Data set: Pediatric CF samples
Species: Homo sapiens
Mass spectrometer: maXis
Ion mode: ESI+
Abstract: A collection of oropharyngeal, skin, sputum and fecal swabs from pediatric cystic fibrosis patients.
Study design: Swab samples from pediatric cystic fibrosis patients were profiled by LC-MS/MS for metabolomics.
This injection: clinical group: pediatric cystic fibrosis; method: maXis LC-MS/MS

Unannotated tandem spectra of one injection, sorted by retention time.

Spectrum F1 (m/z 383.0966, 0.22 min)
m/z 相対強度
105.0335 38
149.0597 100
150.0625 5
199.0439 33
200.0477 10
201.0380 8
207.0489 8
225.0613 20
333.2514 11
334.2430 6
355.0961 4
357.1085 7
359.2591 6

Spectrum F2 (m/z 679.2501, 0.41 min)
m/z 相対強度
163.0899 1
243.0959 2
337.1030 61
338.1083 6
365.1349 100
365.1950 1
366.1367 23
367.1420 3

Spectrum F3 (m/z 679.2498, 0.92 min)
m/z 相対強度
337.1042 52
338.1039 11
365.1348 100
366.1429 25
367.1425 4

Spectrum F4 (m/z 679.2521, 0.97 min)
m/z 相対強度
337.1041 35
338.1097 6
365.1354 100
366.1388 19
367.1424 3

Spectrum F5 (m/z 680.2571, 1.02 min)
m/z 相対強度
71.0331 1
173.0735 2
243.0991 2
269.1150 1
337.1046 64
338.1037 8
338.2149 1
339.1053 2
365.0696 2
365.1355 100
366.1382 25
367.1409 4
368.1512 2
440.9707 1
473.0353 1
558.1728 2
602.8010 1
644.7277 1

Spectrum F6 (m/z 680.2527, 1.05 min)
m/z 相対強度
160.9848 1
178.9997 1
243.1055 1
337.1020 52
337.2309 1
338.0994 9
365.1341 100
365.2932 1
366.1376 27
368.1415 2
382.8221 1
383.1594 1
400.9782 1
432.7691 2
484.4944 2
556.7225 1
570.6270 1
625.6617 2

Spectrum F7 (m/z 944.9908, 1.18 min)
m/z 相対強度
183.0477 25
233.0818 33
365.1294 21
404.8160 15
504.9976 15
638.9384 24
672.9016 19
759.1606 22
798.2451 16
842.9163 15
891.7782 22
944.9975 100

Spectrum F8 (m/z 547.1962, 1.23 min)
m/z 相対強度
127.1586 5
163.0768 6
165.0826 5
203.0601 4
233.0763 27
260.9761 5
284.8675 6
316.8958 5
336.2404 5
337.1038 100
338.1070 32
338.1436 5
380.9549 4
383.9041 4
398.9760 4
402.9676 5
436.8256 4
509.1518 4

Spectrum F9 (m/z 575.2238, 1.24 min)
m/z 相対強度
233.0795 7
243.1043 9
261.1095 28
262.1097 7
265.0225 10
280.9500 5
335.2517 6
337.1033 42
338.0957 9
365.1347 100
366.1348 20
367.1379 5
393.8671 6
416.2946 5
416.9504 5
420.8634 8
473.8842 6
477.1389 5

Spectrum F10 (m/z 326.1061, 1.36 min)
m/z 相対強度
105.0337 100
123.0842 12
149.0594 33
163.0785 10
192.0618 9
193.0374 10
197.0152 10
199.0452 14
207.0497 15
215.0225 27
219.0508 10
220.8730 10
225.0607 16
230.9471 9
248.9431 15
276.9421 10
285.0761 8
303.1807 11

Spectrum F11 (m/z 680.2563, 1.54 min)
m/z 相対強度
237.1264 2
243.1092 2
285.0669 1
302.9203 2
337.0482 2
337.1040 37
338.1054 8
353.1220 2
365.1353 100
365.1913 2
365.2671 2
366.1417 18
367.1430 3
367.2169 1
378.0706 2
493.0804 2
543.9532 2
548.7502 2

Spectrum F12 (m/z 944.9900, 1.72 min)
m/z 相対強度
185.0777 23
337.1107 35
516.8437 16
518.7552 17
564.8901 19
762.8802 16
813.6308 18
829.0892 18
941.2455 15
944.9916 100

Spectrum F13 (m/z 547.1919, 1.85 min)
m/z 相対強度
229.0384 5
233.0809 11
235.1007 4
337.0549 7
337.1041 100
337.1751 5
338.1063 22
339.1154 5
377.0823 5
378.8480 6
407.0491 5
409.2043 5
421.0891 5
435.4517 5
450.9121 6
470.1617 5
472.5748 5
505.1761 5

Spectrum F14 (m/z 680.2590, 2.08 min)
m/z 相対強度
233.0348 2
243.0942 1
281.1365 3
337.1038 49
337.1677 2
338.1104 13
339.1162 4
365.1342 100
365.2620 1
366.1390 24
367.1416 7
482.9532 1
504.9470 2
602.0323 1
633.0982 2
637.7087 2

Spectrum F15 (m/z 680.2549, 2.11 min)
m/z 相対強度
160.9895 3
165.0782 4
168.0698 3
231.0914 3
337.1035 60
337.2276 3
338.0639 2
338.1104 15
339.0888 2
365.0451 2
365.1342 100
366.1418 22
367.1484 4
511.0422 2
554.8869 2
570.6046 2
622.0687 2
638.0723 3

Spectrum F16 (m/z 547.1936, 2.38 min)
m/z 相対強度
125.0980 5
142.9393 3
233.0748 15
308.1559 5
332.1198 3
337.1056 100
338.1115 28
338.1711 5
339.2848 3
366.1793 4
380.0241 3
407.0675 3
433.0764 7
454.7675 3
454.9144 3
460.4479 3
468.8071 5
473.3122 4

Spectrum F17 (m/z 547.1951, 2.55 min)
m/z 相対強度
194.9806 5
211.9626 4
233.0811 12
262.1081 4
297.0816 5
322.9901 4
334.2473 5
337.1032 100
338.1037 18
339.1093 6
350.9313 6
366.8945 5
368.9849 5
410.4612 5
425.1750 4
445.0106 5
450.8593 6
487.5278 6

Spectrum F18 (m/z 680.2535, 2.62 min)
m/z 相対強度
82.9483 2
183.0958 1
334.9802 1
337.0537 1
337.1039 62
338.1064 10
339.0208 1
339.1157 2
365.1348 100
365.2363 2
366.1385 16
367.1435 4
452.1550 1
467.1455 1
494.4941 1

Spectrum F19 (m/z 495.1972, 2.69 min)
m/z 相対強度
153.0516 8
221.0768 7
223.0600 7
227.0866 7
240.0338 7
249.0708 9
250.0340 7
265.0185 11
315.9443 9
320.0195 8
337.1025 100
338.1101 18
371.1052 8
378.8352 7
398.8936 8
405.1252 8
417.0677 7
448.3402 7

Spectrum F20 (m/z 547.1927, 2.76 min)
m/z 相対強度
85.0273 4
179.0721 3
232.9247 3
233.0816 17
234.0818 3
261.1049 3
297.0703 4
299.1992 3
306.9790 3
325.0151 3
337.1026 100
338.1058 16
339.1350 5
365.1320 6
383.9191 4
386.9544 3
466.9702 3
511.1017 3

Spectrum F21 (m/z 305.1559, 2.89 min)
m/z 相対強度
105.0315 11
119.0827 6
123.0479 5
133.0363 5
139.0060 6
144.0759 6
147.0098 10
149.0449 7
165.0225 5
167.0696 5
179.9659 6
183.0334 6
203.0958 6
210.8928 7
228.1533 6
228.8972 6
262.9892 5
305.1546 100

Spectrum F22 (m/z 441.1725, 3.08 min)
m/z 相対強度
105.0318 8
149.0582 9
151.0424 8
163.0753 8
190.0699 7
196.0826 8
233.0777 15
243.0775 7
250.0970 9
251.1193 9
259.0729 12
266.0612 8
272.1040 8
274.1015 9
283.0640 8
284.9383 10
438.2356 15
441.1719 100

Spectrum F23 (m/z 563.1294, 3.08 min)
m/z 相対強度
158.9977 8
174.0543 7
187.0674 7
205.0043 7
251.1237 100
277.0594 8
284.0396 8
285.0583 8
291.1099 7
304.1894 7
318.0231 7
326.9642 7
337.1090 43
338.1102 12
365.1393 15
403.0906 8
421.1022 11
535.1392 9

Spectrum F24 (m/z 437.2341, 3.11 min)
m/z 相対強度
137.0513 5
164.0887 5
169.0374 5
173.0559 5
175.0828 5
181.0493 5
215.0461 8
221.8860 5
225.1004 6
233.0805 16
239.1034 6
248.9455 6
251.1275 18
252.1164 6
277.0206 5
363.0022 6
391.1855 6
437.2357 100

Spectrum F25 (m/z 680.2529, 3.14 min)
m/z 相対強度
243.0998 1
307.0565 1
337.1033 53
338.1076 8
365.1354 100
366.1396 19
367.1377 3

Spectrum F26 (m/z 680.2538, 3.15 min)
m/z 相対強度
337.1031 53
338.1056 9
365.1348 100
366.1354 27
367.1409 3

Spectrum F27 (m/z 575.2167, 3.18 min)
m/z 相対強度
137.0602 12
167.0747 16
181.0472 18
233.0774 26
261.1078 29
288.1341 8
314.9650 7
315.1157 7
330.8502 8
337.1010 55
338.0417 8
338.1065 21
345.9964 9
365.1327 100
366.1323 17
412.0934 9
418.1280 8
573.2491 8

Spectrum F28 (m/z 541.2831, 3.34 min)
m/z 相対強度
91.0562 12
151.0376 14
181.0532 20
215.0224 20
225.1058 14
247.0842 13
254.0857 11
287.1776 12
322.0637 11
329.0861 16
337.0922 12
338.1020 11
481.2653 21
497.2192 12
523.2664 47
524.2820 23
539.2720 19
541.2798 100

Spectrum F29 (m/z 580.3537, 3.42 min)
m/z 相対強度
167.0708 14
181.0482 18
207.0963 10
263.0807 8
265.1041 7
265.1400 28
266.1437 9
267.1197 8
267.1563 48
268.1610 7
309.1285 9
329.0832 5
337.1054 100
338.1028 13
339.0882 6
365.1364 10
366.1328 9
387.1426 9

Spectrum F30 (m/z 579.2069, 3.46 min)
m/z 相対強度
149.0569 9
167.0694 25
181.0490 9
232.0685 5
235.0949 7
265.1098 6
265.1348 7
267.1197 4
267.1553 48
268.1634 14
337.1027 100
338.1097 14
365.1271 10
367.1328 4
387.1446 13
417.1499 5
418.1539 5
579.2092 5

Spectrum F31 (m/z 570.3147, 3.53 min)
m/z 相対強度
103.0409 4
145.0471 4
149.0584 8
161.0964 4
181.0475 9
207.0969 4
219.0988 6
221.1150 5
249.1111 65
250.1104 5
251.1185 6
301.1410 4
326.1052 4
327.1203 4
337.0986 9
365.1309 4
494.1563 5
570.3150 100

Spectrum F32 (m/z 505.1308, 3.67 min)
m/z 相対強度
109.1010 4
110.9743 5
162.0301 11
181.0473 22
182.0493 8
191.0692 6
211.1691 5
250.0941 4
263.0849 4
265.1394 4
267.1554 32
268.1621 5
273.0338 7
291.0374 6
301.1317 4
307.1571 5
421.2422 4
505.1260 100

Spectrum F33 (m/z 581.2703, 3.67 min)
m/z 相対強度
167.0690 1
265.1401 3
266.1421 1
267.1558 100
268.1591 15
337.1032 10
338.1015 2

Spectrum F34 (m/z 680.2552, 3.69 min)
m/z 相対強度
181.0487 2
241.0809 1
337.1035 45
338.1093 7
365.1353 100
365.1977 2
366.1404 16
367.1458 3
367.2018 1
455.0458 1
539.0894 1

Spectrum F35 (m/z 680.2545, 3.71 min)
m/z 相対強度
133.0909 2
205.0928 1
243.1012 2
263.1668 1
335.1455 1
337.1032 49
338.1053 9
339.1141 2
363.1778 1
365.1347 100
366.1375 22
367.1375 3
621.2737 1

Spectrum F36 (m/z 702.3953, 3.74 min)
m/z 相対強度
131.0869 14
163.0767 46
223.1080 14
235.0980 23
343.1062 17
351.1733 17
365.1351 55
373.0388 14
399.0684 15
463.1386 17
467.0177 16
475.1051 21
491.9967 17
516.1886 21
535.1863 14
577.1973 18
685.5949 14
702.3892 100

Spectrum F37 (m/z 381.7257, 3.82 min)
m/z 相対強度
85.0375 5
87.0457 7
105.0493 5
129.0623 5
158.0698 5
167.0699 7
181.0461 6
181.0659 6
191.0255 5
218.0526 5
248.1376 100
249.0465 5
249.1408 41
265.1240 6
281.1205 5
337.1368 7
343.0708 5
356.0950 6

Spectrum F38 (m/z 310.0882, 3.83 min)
m/z 相対強度
123.0460 23
146.9944 23
167.0710 100
173.0308 20
177.0508 25
181.0502 47
197.0099 21
197.0508 34
199.0414 24
215.0201 24
217.1214 20
220.0574 21
237.0338 20
251.0866 24
267.0587 25
278.0421 27
293.0708 20
308.1549 35

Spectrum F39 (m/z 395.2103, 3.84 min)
m/z 相対強度
109.1012 62
115.0086 39
130.0677 39
164.0320 40
166.1781 43
167.0671 39
179.0703 43
181.0503 96
187.0621 47
213.0036 40
237.0267 61
265.0993 41
277.0949 56
285.1101 43
293.0743 56
295.0514 45
311.0774 60
393.1826 100

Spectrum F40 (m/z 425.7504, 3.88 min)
m/z 相対強度
133.0844 65
163.0749 16
167.0668 49
177.1118 100
178.1145 17
180.9934 28
181.0450 17
192.0795 24
210.0906 17
232.0684 20
240.1052 19
247.0877 16
271.1385 17
283.1692 17
284.1332 27
306.1498 18
365.1328 19
403.7112 21

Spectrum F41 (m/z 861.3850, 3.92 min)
m/z 相対強度
267.1528 3
337.0996 3
489.0413 3
503.0402 3
511.0562 3
570.3100 2
586.0627 3
600.4286 3
608.1152 2
629.5442 2
643.6689 3
689.0963 2
689.5106 3
705.3900 3
852.8557 3
857.6332 2
858.5025 2
861.3913 100

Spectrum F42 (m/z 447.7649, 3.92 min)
m/z 相対強度
89.0574 52
133.0875 100
177.1115 67
181.0460 19
208.0716 22
221.1371 33
222.1442 17
245.0580 22
261.1082 43
263.0753 31
263.1248 25
265.1424 48
267.1595 33
275.1259 19
278.0743 17
283.1704 17
415.1624 19
445.3075 25

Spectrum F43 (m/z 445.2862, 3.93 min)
m/z 相対強度
105.0376 12
133.0844 100
177.1116 28
211.1003 12
221.1383 13
227.0554 15
233.0738 25
237.9926 11
259.0926 13
261.1124 18
263.0805 23
268.0910 15
283.1753 14
375.1956 17
392.2509 13
425.2319 18
427.7296 12
435.2192 12

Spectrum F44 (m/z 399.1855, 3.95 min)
m/z 相対強度
191.0759 6
193.0694 18
209.0517 6
211.0861 47
212.0829 7
227.0579 5
229.0917 100
230.0918 27
231.0882 16
245.0676 10
247.1013 90
248.1030 15
249.1002 14
335.1615 5
381.1722 14
382.1728 5
383.1744 6
399.1850 11

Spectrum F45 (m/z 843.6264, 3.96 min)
m/z 相対強度
107.9692 4
181.0454 5
257.0688 4
260.1102 5
315.0784 4
325.6943 4
337.1046 8
397.1294 6
501.2164 12
529.1616 7
570.5701 5
650.6069 5
663.0328 4
686.1105 4
692.5812 5
698.0676 4
839.6262 4
843.6241 100

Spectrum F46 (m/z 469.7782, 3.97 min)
m/z 相対強度
89.0614 47
103.0404 17
133.0864 100
144.0786 23
155.0979 17
177.1127 65
181.0498 34
221.1401 22
239.1477 23
261.1058 18
263.0786 34
264.0816 23
265.1670 14
319.0968 14
366.1398 15
466.2507 14
467.2320 15
467.2665 21

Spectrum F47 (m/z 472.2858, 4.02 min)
m/z 相対強度
89.0629 25
107.0497 12
133.0838 32
135.0904 12
163.0753 12
177.1167 13
181.0498 17
233.0762 41
261.1074 100
262.1134 25
263.0836 11
263.1225 71
265.1367 44
327.0836 11
343.9263 12
381.1790 12
437.1502 12
465.1115 13

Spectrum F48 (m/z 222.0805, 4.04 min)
m/z 相対強度
101.0235 6
105.0334 55
106.0365 4
145.0125 11
149.0573 4
163.0239 20
164.0257 6
165.0612 7
173.0243 4
181.0325 28
182.0306 3
183.0310 5
189.0361 5
199.0448 100
200.0465 30
201.0429 19
207.0481 11
208.0468 4

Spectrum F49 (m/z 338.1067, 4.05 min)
m/z 相対強度
105.0342 65
106.0385 19
145.0148 11
149.0588 15
160.9904 30
163.0267 18
179.0012 31
181.0383 17
197.0116 45
198.0154 10
199.0436 12
215.0215 100
216.0273 21
219.0183 15
233.0348 9
267.0550 11
285.0646 13
286.0683 11

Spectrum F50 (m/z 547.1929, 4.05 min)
m/z 相対強度
153.0545 3
181.0490 29
182.0519 6
185.0809 6
186.0845 1
215.0204 1
233.0783 11
234.0791 2
267.0531 1
285.0619 2
325.0892 3
337.1027 100
337.1589 1
337.1937 1
338.1070 21
339.1060 2

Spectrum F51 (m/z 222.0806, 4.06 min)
m/z 相対強度
101.0260 4
105.0341 52
106.0398 4
121.0329 6
145.0132 4
149.0592 14
163.0234 6
165.0628 11
173.0224 6
181.0346 22
182.0377 8
183.0313 4
189.0387 8
199.0443 100
200.0465 22
201.0452 15
207.0487 8
208.0550 5

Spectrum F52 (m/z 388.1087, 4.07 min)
m/z 相対強度
105.0331 53
149.0594 15
160.9892 5
163.0280 4
167.0640 5
181.0354 5
197.0136 10
215.0205 21
221.0630 4
230.0696 10
249.0463 10
267.0525 30
268.0583 5
269.0739 4
282.0824 100
285.0647 53
286.0677 11
371.0766 16

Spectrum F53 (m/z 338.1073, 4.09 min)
m/z 相対強度
105.0338 56
106.0370 21
149.0588 21
160.9918 29
161.9932 9
163.0259 15
179.0013 34
180.0071 11
181.0351 10
197.0110 40
215.0215 100
216.0265 24
219.0155 20
233.0304 9
267.0508 13
268.0530 8
285.0612 25
286.0665 13

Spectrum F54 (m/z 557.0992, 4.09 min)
m/z 相対強度
133.0856 6
197.0186 3
215.0229 5
221.1357 3
233.0770 5
249.0395 10
267.0552 19
285.0633 40
286.0655 6
345.1358 2
347.0119 41
347.1808 4
348.0081 4
349.0149 7
349.1577 3
365.0209 100
366.0212 14
367.0232 7

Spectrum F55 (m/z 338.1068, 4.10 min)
m/z 相対強度
105.0339 41
149.0597 37
160.9917 16
164.0293 10
178.9978 27
180.0024 16
181.0355 18
182.9935 9
197.0119 42
198.0161 18
199.0433 14
215.0214 100
217.0266 12
225.0570 12
249.0406 12
267.0532 11
268.0547 9
285.0611 23

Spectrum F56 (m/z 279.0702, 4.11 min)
m/z 相対強度
105.0344 51
109.1046 11
133.0666 10
138.0439 10
149.0596 25
150.0469 9
163.0252 24
181.0331 21
183.0738 10
197.0073 13
199.0446 100
200.0439 30
201.0403 17
209.0469 13
210.0623 11
215.0193 51
225.0623 12
237.0441 9

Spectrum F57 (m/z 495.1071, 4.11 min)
m/z 相対強度
125.0627 13
151.0399 100
153.0522 16
160.9899 20
169.0491 14
178.9990 17
181.0453 14
185.0772 24
197.0135 22
215.0213 89
233.0777 14
249.0452 22
267.0534 70
279.1368 14
285.0638 98
286.0685 16
303.0304 37
305.0296 13

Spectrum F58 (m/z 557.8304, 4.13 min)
m/z 相対強度
133.0853 91
134.0893 14
166.0900 15
177.1139 42
188.1031 16
233.0776 28
239.1486 18
276.1555 12
283.1762 22
284.1797 12
337.1075 18
347.0130 26
348.0122 19
349.1946 21
351.1733 26
365.0190 100
366.0332 13
367.0165 18

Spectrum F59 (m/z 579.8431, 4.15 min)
m/z 相対強度
89.0606 30
124.0798 12
131.0707 13
133.0853 100
135.0920 12
144.0775 15
166.0898 19
177.1137 70
221.1394 35
267.1544 24
283.1822 19
337.1051 62
338.1086 20
365.1340 39
366.1374 51
367.1397 31
368.1395 12
421.1508 26

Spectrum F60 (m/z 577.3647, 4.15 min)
m/z 相対強度
89.0605 3
133.0862 6
177.1112 5
188.1024 3
210.1097 2
233.0770 10
261.1092 2
283.1677 2
337.1026 10
338.1028 2
364.2125 2
365.1344 100
366.1370 27
367.1440 3
367.2119 2
421.1637 2
442.0885 2
571.8326 2

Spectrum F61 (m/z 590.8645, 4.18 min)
m/z 相対強度
133.0864 58
177.1115 50
221.1408 20
233.0788 24
275.0654 12
277.1064 81
277.1546 15
279.1554 22
283.1773 15
337.1040 100
338.1042 17
351.1737 15
365.1336 42
366.1471 18
397.2420 12
417.0769 12
588.3215 12
589.3098 24

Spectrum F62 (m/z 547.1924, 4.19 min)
m/z 相対強度
233.0792 12
234.0839 3
335.1800 1
337.1033 100
337.1812 1
338.1066 20
339.1137 3
348.1108 1

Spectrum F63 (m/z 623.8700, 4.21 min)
m/z 相対強度
131.0689 26
133.0867 97
155.0952 18
166.0929 30
175.0968 16
177.1117 94
199.1269 21
221.1327 34
233.0758 23
243.1155 16
283.1752 55
307.1518 23
309.1721 16
311.1436 22
327.1951 16
337.1039 62
365.1366 17
622.0305 100

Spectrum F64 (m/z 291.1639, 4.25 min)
m/z 相対強度
157.0708 8
159.0719 4
175.0801 12
176.0846 4
191.0576 5
193.0906 100
194.0928 23
195.0871 12
209.0697 18
210.0722 4
213.0937 6
215.0226 3
231.1045 7
232.1144 4
237.1279 3
255.1456 9
273.1513 17
274.1531 4

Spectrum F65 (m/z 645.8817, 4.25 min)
m/z 相対強度
133.0850 51
149.0587 100
177.1110 51
188.1036 26
212.0722 23
233.0908 22
265.1671 18
315.1231 29
335.1814 25
337.1096 46
357.1277 23
365.1359 30
366.1351 21
416.1830 19
472.1662 19
491.1528 29
561.9508 20
643.2485 24

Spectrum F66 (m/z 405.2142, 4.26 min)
m/z 相対強度
105.0376 2
119.0496 2
155.0375 11
165.0540 3
173.0478 19
191.0571 31
191.0918 3
192.0611 4
199.0451 3
207.0542 2
209.0684 100
210.0705 9
211.0672 4
215.0241 3
227.0797 12
251.0747 2
267.0550 6
384.9953 2

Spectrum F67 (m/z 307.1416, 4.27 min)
m/z 相対強度
84.9597 1
118.0457 1
133.1237 1
137.0647 1
146.9988 2
155.0390 12
173.0485 14
174.0487 3
179.0654 1
191.0591 20
192.0605 3
209.0686 100
210.0721 7
211.0739 2
215.0256 1
216.0224 1
227.0806 7
307.1382 1

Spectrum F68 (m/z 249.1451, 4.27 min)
m/z 相対強度
97.9903 9
105.0389 9
128.9790 9
135.0412 6
148.0923 7
149.0934 8
167.0298 9
173.0484 14
175.0589 7
191.0576 27
194.9881 9
195.0831 14
197.0065 6
209.0698 100
213.0239 6
215.0022 7
215.0244 12
228.0547 8

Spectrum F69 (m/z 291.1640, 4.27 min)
m/z 相対強度
109.0662 3
139.0593 3
144.0920 3
155.0356 2
175.0811 9
176.0811 2
177.0793 3
193.0914 100
194.0936 13
195.0883 20
205.0696 3
209.0689 19
213.1007 5
231.1109 6
237.1318 4
255.1395 4
273.1562 15
274.1583 4

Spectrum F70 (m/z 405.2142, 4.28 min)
m/z 相対強度
105.0317 6
165.0578 5
173.0475 15
177.0531 6
191.0587 22
192.1073 5
209.0688 100
210.0686 12
211.0701 6
215.1094 6
231.0937 6
232.9238 5
251.0739 9
263.0934 7
267.0499 9
285.0593 6
301.0724 5
305.2084 7

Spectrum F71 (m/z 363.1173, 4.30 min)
m/z 相対強度
105.0345 100
131.0517 15
141.0338 15
163.0779 41
164.0795 37
165.0877 19
167.0710 25
179.0015 21
181.0467 73
191.0556 17
197.0123 14
215.0225 23
223.0743 20
243.1043 22
245.1113 14
285.0652 20
361.1406 15
361.2146 17

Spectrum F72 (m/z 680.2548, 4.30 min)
m/z 相対強度
130.0638 1
134.0930 1
177.1127 1
181.0491 1
182.0533 1
188.1073 1
195.0632 1
211.1098 1
243.0939 2
263.1472 1
335.1875 2
337.1035 54
338.1086 10
365.1357 100
365.1959 2
366.1370 27
367.1299 2
557.3035 1

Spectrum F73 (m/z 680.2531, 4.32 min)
m/z 相対強度
121.0646 1
139.0755 1
165.0845 1
167.0673 1
233.0876 1
337.1047 45
337.1986 2
338.1083 13
338.9746 1
363.1857 1
365.1345 100
365.2250 1
366.1371 22
367.1425 4
371.0564 1
435.0591 1
663.8094 1
676.8834 1

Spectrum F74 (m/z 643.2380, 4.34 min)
m/z 相対強度
149.0596 18
151.0394 100
151.0754 9
152.0476 5
153.0505 6
169.0508 10
213.1605 4
221.1252 4
241.0456 4
286.1369 4
295.0905 4
313.0901 5
316.1046 4
365.1280 5
427.1092 4
503.2404 4
629.1981 4
641.2140 4
